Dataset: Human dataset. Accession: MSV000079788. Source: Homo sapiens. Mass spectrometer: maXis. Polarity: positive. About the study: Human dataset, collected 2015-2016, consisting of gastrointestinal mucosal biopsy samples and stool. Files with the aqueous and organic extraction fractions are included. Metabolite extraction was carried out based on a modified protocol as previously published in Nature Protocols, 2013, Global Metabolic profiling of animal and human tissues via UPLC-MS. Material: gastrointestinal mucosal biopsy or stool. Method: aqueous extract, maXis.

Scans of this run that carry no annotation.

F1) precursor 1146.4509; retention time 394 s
Moderate (10-40%) | 102.0507	110.0683	185.1235	189.1191	191.1125	203.0959	211.1379	219.1062	226.1492	324.1200
Major (above 40% of base peak) | 120.0780	129.0986	136.0717	284.1154

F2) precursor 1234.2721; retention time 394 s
Moderate (10-40%) | 101.0677	226.1115	369.2049	631.8110	684.5903	730.8721	731.1232
Major (above 40% of base peak) | 110.0682	120.0772	129.0989	136.0719	189.1185	284.1156	656.5745

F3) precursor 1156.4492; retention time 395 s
Moderate (10-40%) | 129.0629	132.0970	167.0717	189.1178	217.0736	581.2742	631.8072	656.8323	684.8439
Major (above 40% of base peak) | 110.0696	120.0768	129.0986	136.0712	284.1156

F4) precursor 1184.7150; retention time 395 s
Moderate (10-40%) | 102.0511	110.0679	189.1174	201.1173	203.0977	226.1136	231.0957	266.1528	284.1166	631.8042	997.0401
Major (above 40% of base peak) | 120.0770	129.0982	136.0725

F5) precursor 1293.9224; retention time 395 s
Moderate (10-40%) | 110.0688	143.1147	189.1196	200.0965	226.1475	242.1455	397.1978	684.8598	685.3595	913.1360
Major (above 40% of base peak) | 120.0788	129.0999	136.0729	284.1199

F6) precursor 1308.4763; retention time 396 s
Moderate (10-40%) | 110.0693	132.0984	189.1191	203.0965	211.1369	216.0885	649.5753	656.5748	684.8503	685.1009
Major (above 40% of base peak) | 120.0785	129.0993	136.0724	284.1176

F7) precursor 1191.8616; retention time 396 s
Moderate (10-40%) | 110.0690	143.1146	183.1443	189.1184	191.1140	226.1142	656.3316	656.5900	656.8325	684.5987
Major (above 40% of base peak) | 120.0781	129.0998	136.0725	284.1189

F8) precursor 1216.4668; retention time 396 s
Moderate (10-40%) | 110.0690	121.0826	189.1190	200.1006	203.0973	369.2052	397.1987	632.0671	684.8496	685.1002
Major (above 40% of base peak) | 120.0777	129.0999	136.0722	284.1186

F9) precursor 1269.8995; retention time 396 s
Moderate (10-40%) | 110.0683	167.0778	204.0764	211.1379	684.8519	731.1400	912.4576	974.1700
Major (above 40% of base peak) | 120.0793	129.1000	136.0722	189.1219	284.1192	656.8269

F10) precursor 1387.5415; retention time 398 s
Moderate (10-40%) | 110.0714	143.1189	189.1231	226.1542	257.1214	685.1171	730.6424	913.1458	950.8469
Major (above 40% of base peak) | 120.0797	129.1016	136.0744	197.0742	284.1233

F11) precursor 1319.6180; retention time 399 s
Moderate (10-40%) | 110.0726	143.1207	189.1261	249.1253	369.2173	649.8544	656.6042	656.8551	657.1046	913.1741
Major (above 40% of base peak) | 120.0825	129.1046	136.0774	284.1292

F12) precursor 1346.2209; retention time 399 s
Moderate (10-40%) | 110.0732	132.1043	185.1325	185.1665	189.1254	324.1331	684.8783	685.3722	842.1033	974.2094
Major (above 40% of base peak) | 120.0830	129.1046	136.0782	284.1303

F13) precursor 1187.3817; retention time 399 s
Moderate (10-40%) | 159.0808	201.1276	244.0956	649.3465	656.3516	684.6222	730.6553
Major (above 40% of base peak) | 110.0733	120.0828	129.1040	136.0777	189.1274	226.1221	284.1288

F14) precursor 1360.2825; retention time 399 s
Moderate (10-40%) | 171.1155	185.1323	191.1203	219.1163	249.1667	684.8726	685.1334	731.1636	912.5180
Major (above 40% of base peak) | 120.0831	129.1034	136.0771	189.1266	284.1284

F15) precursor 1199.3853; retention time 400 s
Moderate (10-40%) | 189.1263	201.1248	211.1488	226.1575	369.2216	656.8513	684.8737	713.1458	730.9041
Major (above 40% of base peak) | 110.0733	120.0829	129.1044	136.0784	284.1313

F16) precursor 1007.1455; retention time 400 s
Moderate (10-40%) | 102.0572	173.1335	185.1714	187.0774	213.1647	216.1040	259.1151	716.4697	823.5385	824.0397	840.4235
Major (above 40% of base peak) | 110.0745	120.0843	129.1064

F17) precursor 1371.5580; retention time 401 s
Moderate (10-40%) | 201.1281	219.1191	226.1254	685.1368	730.9166	731.1697
Major (above 40% of base peak) | 110.0747	120.0850	129.1067	132.1059	136.0801	284.1302	324.1410	684.8864

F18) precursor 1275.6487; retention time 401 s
Moderate (10-40%) | 189.1286	201.1278	219.1187	226.1249	656.6189	677.8921	684.8806	874.8281	912.5014
Major (above 40% of base peak) | 110.0736	120.0846	129.1065	136.0788	284.1342

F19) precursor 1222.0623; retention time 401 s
Moderate (10-40%) | 101.0744	110.0749	132.1046	189.1296	200.1448	226.1256	226.1618	656.3675	656.6158	730.9197
Major (above 40% of base peak) | 120.0846	129.1063	136.0785	284.1332

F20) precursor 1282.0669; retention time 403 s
Moderate (10-40%) | 110.0705	189.1254	216.0994	219.1150	226.1213	656.8558	677.8759	678.1227	684.8681	685.1231
Major (above 40% of base peak) | 120.0824	129.1035	136.0758	284.1286

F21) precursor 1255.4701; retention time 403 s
Moderate (10-40%) | 101.0717	121.0831	132.1020	183.1532	185.0951	189.1233	219.1175	685.3746
Major (above 40% of base peak) | 110.0719	120.0819	129.1037	136.0765	284.1270	875.1257

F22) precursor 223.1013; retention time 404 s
Moderate (10-40%) | 121.0308	150.0299
Major (above 40% of base peak) | 149.0268

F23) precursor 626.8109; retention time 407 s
Minor (below 10%) | 238.1447	606.2700
Moderate (10-40%) | 110.0679	120.0770	141.0972	149.0223	183.1416	209.0948	355.1676	541.9927	622.0005	623.0091	625.0119
Major (above 40% of base peak) | 624.0095

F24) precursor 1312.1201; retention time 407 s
Moderate (10-40%) | 136.0710	169.0908	191.1090	200.0987	240.0872	302.1953	632.0547
Major (above 40% of base peak) | 110.0675	120.0764	129.0972	132.0958	189.1147	201.1144	284.1126

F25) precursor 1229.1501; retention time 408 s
Moderate (10-40%) | 110.0665	143.1118	171.1057	183.1404	201.1159	266.1518	655.2970	875.0922
Major (above 40% of base peak) | 120.0762	129.0967	136.0681	189.1142	226.1114	284.1136

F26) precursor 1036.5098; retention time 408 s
Moderate (10-40%) | 110.0659	166.0808	754.3336
Major (above 40% of base peak) | 120.0772	129.0974	136.0690	159.0831	169.0897	253.1087	341.1680	430.2173	543.2908	672.8007	736.3653

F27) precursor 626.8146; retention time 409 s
Moderate (10-40%) | 110.0666	120.0761	129.0973	141.0962	152.0532	177.0466	286.9444	476.2342	541.9916	622.0057	623.0073	624.1196	625.0137
Major (above 40% of base peak) | 624.0137

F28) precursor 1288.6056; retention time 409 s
Moderate (10-40%) | 173.1230	189.1181	226.1438	231.0887	240.0871	684.5845	685.0876
Major (above 40% of base peak) | 110.0674	120.0761	129.0970	136.0701	185.1223	284.1122	730.8625

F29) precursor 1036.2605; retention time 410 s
Moderate (10-40%) | 110.0664	129.0971	207.1037	359.1765
Major (above 40% of base peak) | 120.0761	136.0705	159.0837	166.0793	253.1077	258.1343	412.2047	543.2910	672.7976	673.3008

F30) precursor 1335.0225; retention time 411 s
Moderate (10-40%) | 112.0453	132.0973	152.0511	171.1057	200.0959	204.0754	226.1097	684.5863
Major (above 40% of base peak) | 110.0667	120.0766	129.0966	136.0693	189.1158	284.1107

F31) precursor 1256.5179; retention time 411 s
Moderate (10-40%) | 101.0664	183.1069	191.1105	201.1144	231.0878	276.1577	631.5523	685.0920
Major (above 40% of base peak) | 110.0660	120.0760	129.0969	136.0710	284.1125	684.8336

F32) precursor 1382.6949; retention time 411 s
Moderate (10-40%) | 110.0684	112.0458	129.0981	152.0478	189.1175	197.0676	231.0909	284.1137	369.1975	649.5657	684.8378
Major (above 40% of base peak) | 120.0758	136.0712	138.0490

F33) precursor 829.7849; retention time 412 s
Moderate (10-40%) | 102.0533	159.0857	169.0943	171.1090	183.1072	201.1183	213.0820	227.0978	237.1272	240.1297
Major (above 40% of base peak) | 110.0685	120.0786	129.0998	136.0723

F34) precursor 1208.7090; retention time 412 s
Moderate (10-40%) | 110.0704	152.0542	201.1186	204.0821	226.1141	585.3054	685.0848	730.8943
Major (above 40% of base peak) | 120.0779	129.0984	136.0726	138.0521	189.1186	284.1208

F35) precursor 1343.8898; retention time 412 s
Moderate (10-40%) | 603.5493	649.8401
Major (above 40% of base peak) | 110.0678	120.0781	129.1004	136.0733	189.1179	200.0977	201.1196	284.1182	405.2045	638.3333	685.1115	712.8815

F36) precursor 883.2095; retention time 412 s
Moderate (10-40%) | 156.0747	159.0869	171.1105	201.1185	209.0977	213.0827	226.1141	237.1297	240.1299	716.4292
Major (above 40% of base peak) | 110.0691	120.0783	129.0998	136.0725

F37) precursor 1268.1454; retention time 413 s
Moderate (10-40%) | 132.0988	143.1166	189.1186	211.1050	244.0907	731.1311
Major (above 40% of base peak) | 110.0686	120.0788	129.0991	136.0739	201.1176	229.1128	284.1178	684.8520

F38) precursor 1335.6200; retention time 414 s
Moderate (10-40%) | 684.8569	685.1076	713.3706
Major (above 40% of base peak) | 120.0804	129.1011	132.1004	136.0745	168.0656	189.1230	204.0793	240.0986	284.1221	649.8412	656.3374

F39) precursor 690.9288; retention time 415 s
Moderate (10-40%) | 166.0607	169.0954	173.1269	209.1005	220.1064	226.1167	237.1307	251.1476
Major (above 40% of base peak) | 110.0707	120.0802	129.1010	136.0740	159.0892	213.0863

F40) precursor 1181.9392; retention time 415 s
Moderate (10-40%) | 110.0713	120.0792	138.0541	186.0757	274.0913	284.1220	292.1028	656.3395	678.1122	684.8688	842.0907
Major (above 40% of base peak) | 129.1024	136.0746	204.0860

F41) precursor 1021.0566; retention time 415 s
Moderate (10-40%) | 132.0796	141.1004	167.0855	169.0943	183.1448	186.0822	187.0703	217.1393	220.1067	230.1099	440.1918
Major (above 40% of base peak) | 120.0788	129.1020	136.0748

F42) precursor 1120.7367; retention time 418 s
Moderate (10-40%) | 120.0793	129.1012	199.1063	216.0983	226.0787	227.1005	229.0808	235.1062	246.1075	319.1961	357.1744	470.2236
Major (above 40% of base peak) | 244.0918	357.1391

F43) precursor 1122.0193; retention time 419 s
Moderate (10-40%) | 120.0797	133.0596	136.0746	159.0759	199.1052	227.1006	229.0828	231.0960	235.1065	246.1077	357.1746
Major (above 40% of base peak) | 244.0913	357.1378	470.2220

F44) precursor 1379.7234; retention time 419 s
Moderate (10-40%) | 129.1010	216.0976	275.0919	357.1389	366.1443
Major (above 40% of base peak) | 120.0814	136.0745	152.0546	186.0740	244.0918	246.1077	274.0915	284.1242	357.1757

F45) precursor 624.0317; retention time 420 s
Minor (below 10%) | 393.9695	455.9851	475.9922	477.9880	558.0161	624.0329
Moderate (10-40%) | 540.0056
Major (above 40% of base peak) | 622.0294

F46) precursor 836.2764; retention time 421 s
Moderate (10-40%) | 130.1038	132.0789	169.0963	185.1279	201.1222	212.1014	213.0848	240.1337
Major (above 40% of base peak) | 110.0704	120.0805	129.1014	136.0740	159.0903	330.1270

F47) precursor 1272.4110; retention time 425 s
Moderate (10-40%) | 110.0690	129.1017	136.0751	152.0584	159.0946	169.0777	198.0781	226.1219	237.1312	267.1415	284.1234	287.1367
Major (above 40% of base peak) | 120.0804	197.0735

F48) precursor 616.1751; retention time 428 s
Minor (below 10%) | 316.8408	355.2514	482.2995	488.1494	496.1551	498.1447	543.1435	555.1622	557.2433	559.1608	614.1775
Moderate (10-40%) | 558.1660
Major (above 40% of base peak) | 557.1621	616.1738

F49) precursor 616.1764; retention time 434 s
Minor (below 10%) | 498.1494	499.1528	543.1478	555.1663	556.1684	559.1696	614.1798
Moderate (10-40%) | 558.1656
Major (above 40% of base peak) | 557.1630	616.1763

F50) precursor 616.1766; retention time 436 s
Minor (below 10%) | 498.1497	499.1515	543.1448	555.1663	556.1676	559.1668	614.1795
Moderate (10-40%) | 558.1654
Major (above 40% of base peak) | 557.1639	616.1774

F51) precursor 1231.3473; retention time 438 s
Minor (below 10%) | 110.0717	120.0797	129.1015	136.0762	498.1524	499.1501	572.1781	613.1725	618.1838
Moderate (10-40%) | 571.1794	617.1775	1231.3481
Major (above 40% of base peak) | 615.1684	616.1705

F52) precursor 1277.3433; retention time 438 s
Minor (below 10%) | 129.1016	136.0726	613.1691	618.1852	1229.3461
Moderate (10-40%) | 120.0795	571.1773	572.1808	617.1758	1231.3452	1232.3530	1233.3542
Major (above 40% of base peak) | 615.1672	616.1719

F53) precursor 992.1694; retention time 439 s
Moderate (10-40%) | 110.0712	119.0485	129.1021	136.0762	159.0893	169.0780	216.0980	217.0807	238.1190	617.1791	618.1831
Major (above 40% of base peak) | 120.0798	197.0729	616.1788

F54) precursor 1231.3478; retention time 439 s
Minor (below 10%) | 136.0728	498.1459	569.1846	572.1796	573.1823	613.1728	614.1763	618.1774	1229.3480
Moderate (10-40%) | 571.1770	617.1769	1231.3459
Major (above 40% of base peak) | 615.1678	616.1714

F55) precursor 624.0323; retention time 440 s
Minor (below 10%) | 331.9510	393.9693	413.9769	415.9722	455.9864	475.9916	477.9869	541.0069	558.0139	624.0323
Moderate (10-40%) | 540.0051
Major (above 40% of base peak) | 622.0297

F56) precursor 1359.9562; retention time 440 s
Moderate (10-40%) | 110.0708	120.0792	129.1003	138.0530	143.1194	169.0792	284.1243	557.1565	617.1715	1266.1772	1297.2333	1355.4712
Major (above 40% of base peak) | 197.0733	616.1740

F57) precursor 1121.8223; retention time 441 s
Moderate (10-40%) | 454.2273	795.4070	1020.5728
Major (above 40% of base peak) | 120.0800	129.1016	136.0746	183.1485	204.1327	244.0932	314.1161	315.1283	326.1702	794.4021	907.4872

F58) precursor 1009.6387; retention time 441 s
Moderate (10-40%) | 204.1331	211.1430	242.1491	314.1145
Major (above 40% of base peak) | 120.0802	129.1015	136.0748	183.1487	244.0917	284.1951	315.1283	326.1699	794.4034	907.4877

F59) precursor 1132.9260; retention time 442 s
Moderate (10-40%) | 129.1013	136.0750	183.1486	204.1361	244.0917	346.1730	454.2263	617.1789	794.4014	907.4852	1020.5712
Major (above 40% of base peak) | 120.0801	326.1695	616.1751

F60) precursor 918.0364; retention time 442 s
Moderate (10-40%) | 204.1333	211.1432	242.1483	284.1968	616.1754	795.4043
Major (above 40% of base peak) | 120.0799	129.1022	136.0747	183.1488	244.0918	315.1288	326.1694	794.4038
